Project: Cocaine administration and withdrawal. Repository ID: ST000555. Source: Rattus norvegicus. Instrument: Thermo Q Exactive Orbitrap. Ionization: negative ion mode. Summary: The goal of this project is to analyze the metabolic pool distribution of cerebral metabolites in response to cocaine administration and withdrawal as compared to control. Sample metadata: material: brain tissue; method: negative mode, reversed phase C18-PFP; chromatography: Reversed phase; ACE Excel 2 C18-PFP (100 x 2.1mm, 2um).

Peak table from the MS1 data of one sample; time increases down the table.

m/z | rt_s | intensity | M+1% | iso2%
773.8 | 337 | 2.1e4 | - | -
554.6 | 337 | 1.6e4 | - | -
606.8 | 337 | 1.6e4 | - | -
590.1 | 337 | 1.5e4 | - | -
920.1 | 337 | 1.4e4 | - | -
677.4 | 337 | 1.3e4 | - | -
299.0 | 337 | 1.2e4 | - | -
954.0 | 337 | 1.2e4 | - | -
807.8 | 337 | 1.2e4 | - | -
750.5 | 337 | 1.0e4 | - | -
975.1 | 337 | 1.0e4 | - | -
453.4 | 337 | 9.8e3 | - | -
966.1 | 337 | 8.9e3 | - | -
449.4 | 337 | 7.1e3 | - | -
425.4 | 337 | 6.8e3 | - | -
135.2 | 337 | 6.4e3 | - | -
337.4 | 337 | 6.3e3 | - | -
575.5 | 337 | 6.0e3 | - | -
470.6 | 337 | 5.8e3 | - | -
842.2 | 337 | 3.5e4 | - | -
714.5 | 337 | 3.4e4 | - | -
668.8 | 337 | 3.3e4 | - | -
608.9 | 337 | 3.3e4 | - | -
978.2 | 337 | 2.7e4 | - | -
396.1 | 337 | 2.6e4 | - | -
687.7 | 337 | 2.6e4 | - | -
423.4 | 337 | 2.1e4 | - | -
392.9 | 337 | 2.0e4 | - | -
879.1 | 337 | 2.0e4 | - | -
452.3 | 337 | 1.9e4 | - | -
655.4 | 337 | 1.7e4 | - | -
481.3 | 337 | 1.4e4 | - | -
306.3 | 337 | 1.3e4 | - | -
464.3 | 337 | 1.2e4 | - | -
895.5 | 337 | 1.1e4 | - | -
748.4 | 337 | 1.1e4 | - | -
588.4 | 337 | 1.1e4 | - | -
487.5 | 337 | 8.8e3 | - | -
742.5 | 337 | 8.8e3 | - | -
231.2 | 337 | 8.0e3 | - | -
934.3 | 337 | 6.7e3 | - | -
961.4 | 337 | 6.6e3 | - | -
925.6 | 337 | 3.3e4 | - | -
792.3 | 337 | 2.1e4 | - | -
940.0 | 337 | 1.6e4 | - | -
213.2 | 337 | 1.4e4 | - | -
729.6 | 337 | 1.2e4 | - | -
628.3 | 337 | 1.2e4 | - | -
798.2 | 337 | 1.0e4 | - | -
249.2 | 337 | 9.8e3 | - | -
958.2 | 337 | 8.9e3 | - | -
815.4 | 337 | 8.5e3 | - | -
699.8 | 337 | 7.9e3 | - | -
946.6 | 337 | 7.5e3 | - | -
385.3 | 337 | 7.2e3 | - | -
777.5 | 337 | 6.6e3 | - | -
315.4 | 337 | 5.4e3 | - | -
826.7 | 337 | 5.2e3 | - | -
926.0 | 338 | 3.0e4 | 76 | 25
806.3 | 338 | 1.4e4 | - | -
578.3 | 338 | 1.3e4 | - | -
656.4 | 338 | 1.3e4 | - | -
579.1 | 338 | 1.1e4 | - | -
911.9 | 338 | 1.0e4 | - | -
952.0 | 338 | 1.0e4 | - | -
369.2 | 338 | 9.3e3 | - | -
577.3 | 338 | 8.0e3 | - | -
111.0 | 338 | 7.7e3 | - | -
739.4 | 338 | 7.5e3 | - | -
632.2 | 338 | 6.3e3 | - | -
582.5 | 338 | 6.3e3 | - | -
906.0 | 338 | 2.9e4 | - | -
937.4 | 338 | 2.0e4 | - | -
577.9 | 338 | 1.8e4 | - | -
770.9 | 338 | 1.5e4 | - | -
942.1 | 338 | 1.0e4 | - | -
263.3 | 338 | 9.2e3 | - | -
370.0 | 338 | 7.3e3 | - | -
921.1 | 338 | 7.1e3 | - | -
886.5 | 338 | 6.7e3 | - | -
441.3 | 338 | 6.5e3 | - | -
621.4 | 338 | 5.6e3 | - | -
764.1 | 339 | 1.7e4 | - | -
901.3 | 339 | 1.6e4 | - | -
225.2 | 339 | 1.3e4 | - | -
715.5 | 339 | 1.2e4 | - | -
919.8 | 339 | 1.2e4 | - | -
702.8 | 339 | 1.1e4 | - | -
95.0 | 339 | 1.0e4 | - | -
360.4 | 339 | 9.9e3 | - | -
592.8 | 339 | 9.5e3 | - | -
406.7 | 339 | 6.8e3 | - | -
988.4 | 339 | 6.4e3 | - | -
733.8 | 339 | 6.0e3 | - | -
610.3 | 339 | 5.5e3 | - | -
631.4 | 339 | 5.5e3 | - | -
898.4 | 339 | 5.2e3 | - | -
685.4 | 339 | 1.3e4 | - | -
652.5 | 339 | 1.1e4 | - | -
959.7 | 339 | 9.7e3 | - | -
775.7 | 339 | 9.3e3 | - | -
913.3 | 339 | 7.9e3 | - | -
341.4 | 339 | 6.8e3 | - | -
911.2 | 339 | 6.5e3 | - | -
316.3 | 339 | 6.5e3 | - | -
357.3 | 339 | 6.3e3 | - | -
767.2 | 339 | 6.0e3 | - | -
394.0 | 339 | 5.7e3 | - | -
400.7 | 339 | 5.5e3 | - | -
756.7 | 339 | 1.4e4 | - | -
355.0 | 339 | 1.3e4 | - | -
548.5 | 339 | 1.1e4 | - | -
87.0 | 339 | 7.5e3 | - | -
583.8 | 339 | 6.4e3 | - | -
275.3 | 340 | 3.2e4 | 28 | -
295.3 | 340 | 2.2e4 | - | -
219.2 | 340 | 2.2e4 | - | -
392.6 | 340 | 1.9e4 | - | -
257.3 | 340 | 1.5e4 | - | -
827.9 | 340 | 1.4e4 | - | -
289.3 | 340 | 1.3e4 | - | -
373.1 | 340 | 1.0e4 | - | -
648.7 | 340 | 8.7e3 | - | -
933.7 | 340 | 7.9e3 | - | -
455.4 | 340 | 7.6e3 | - | -
371.2 | 340 | 7.3e3 | - | -
343.3 | 340 | 6.1e3 | - | -
380.7 | 340 | 5.9e3 | - | -
862.1 | 340 | 5.7e3 | - | -
296.6 | 340 | 1.4e4 | - | -
691.6 | 340 | 9.8e3 | 47 | -
220.3 | 340 | 6.5e3 | - | -
864.6 | 340 | 5.4e3 | - | -
771.9 | 341 | 1.8e4 | - | -
668.1 | 341 | 8.1e3 | - | -
784.4 | 341 | 6.5e3 | - | -
665.4 | 341 | 6.2e3 | - | -
510.5 | 341 | 1.7e4 | - | -
803.3 | 341 | 1.3e4 | - | -
633.2 | 341 | 1.2e4 | - | -
327.3 | 341 | 1.0e4 | - | -
840.2 | 342 | 1.6e4 | - | -
824.2 | 342 | 1.5e4 | - | -
324.5 | 342 | 1.3e4 | - | -
636.0 | 342 | 1.2e4 | - | -
411.4 | 342 | 7.3e3 | - | -
708.9 | 342 | 7.3e3 | - | -
355.5 | 342 | 6.9e3 | - | -
915.4 | 342 | 6.7e3 | - | -
429.1 | 342 | 5.7e3 | - | -
687.2 | 342 | 2.3e4 | - | -
901.6 | 342 | 1.3e4 | - | -
774.8 | 342 | 1.3e4 | - | -
501.1 | 342 | 9.9e3 | - | -
932.5 | 342 | 9.6e3 | - | -
880.1 | 342 | 8.8e3 | - | -
941.9 | 342 | 7.8e3 | - | -
609.9 | 342 | 6.9e3 | - | -
123.0 | 342 | 5.2e3 | - | -
841.7 | 343 | 3.1e4 | - | -
594.3 | 343 | 1.2e4 | - | -
933.0 | 343 | 1.1e4 | - | -
659.0 | 343 | 1.1e4 | - | -
961.1 | 343 | 8.1e3 | - | -
765.4 | 343 | 7.0e3 | - | -
940.9 | 343 | 6.6e3 | - | -
270.3 | 343 | 6.1e3 | - | -
710.7 | 343 | 5.4e3 | - | -
928.1 | 343 | 9.7e3 | - | -
251.3 | 343 | 9.6e3 | - | -
373.4 | 343 | 9.3e3 | - | -
493.5 | 343 | 8.7e3 | - | -
355.9 | 343 | 8.0e3 | - | -
358.7 | 343 | 7.6e3 | - | -
245.2 | 343 | 7.3e3 | - | -
357.6 | 343 | 6.8e3 | - | -
677.7 | 343 | 5.8e3 | - | -
881.5 | 343 | 2.8e4 | - | -
651.1 | 343 | 2.4e4 | - | -
802.4 | 343 | 2.0e4 | - | -
772.2 | 343 | 1.3e4 | - | -
354.6 | 343 | 1.2e4 | - | -
838.2 | 343 | 1.2e4 | - | -
734.8 | 343 | 1.2e4 | 57 | -
335.4 | 343 | 1.1e4 | - | -
953.2 | 343 | 8.0e3 | - | -
779.4 | 343 | 7.6e3 | - | -
443.3 | 343 | 7.6e3 | - | -
924.4 | 343 | 6.3e3 | - | -
223.2 | 343 | 5.6e3 | - | -
378.4 | 343 | 5.4e3 | - | -
385.2 | 343 | 5.2e3 | - | -
931.9 | 344 | 1.7e4 | - | -
680.5 | 344 | 1.5e4 | - | -
684.7 | 344 | 1.3e4 | - | -
764.5 | 344 | 1.1e4 | - | -
860.5 | 344 | 1.1e4 | - | -
844.1 | 344 | 1.0e4 | - | -
595.1 | 344 | 8.3e3 | - | -
642.3 | 344 | 6.3e3 | - | -
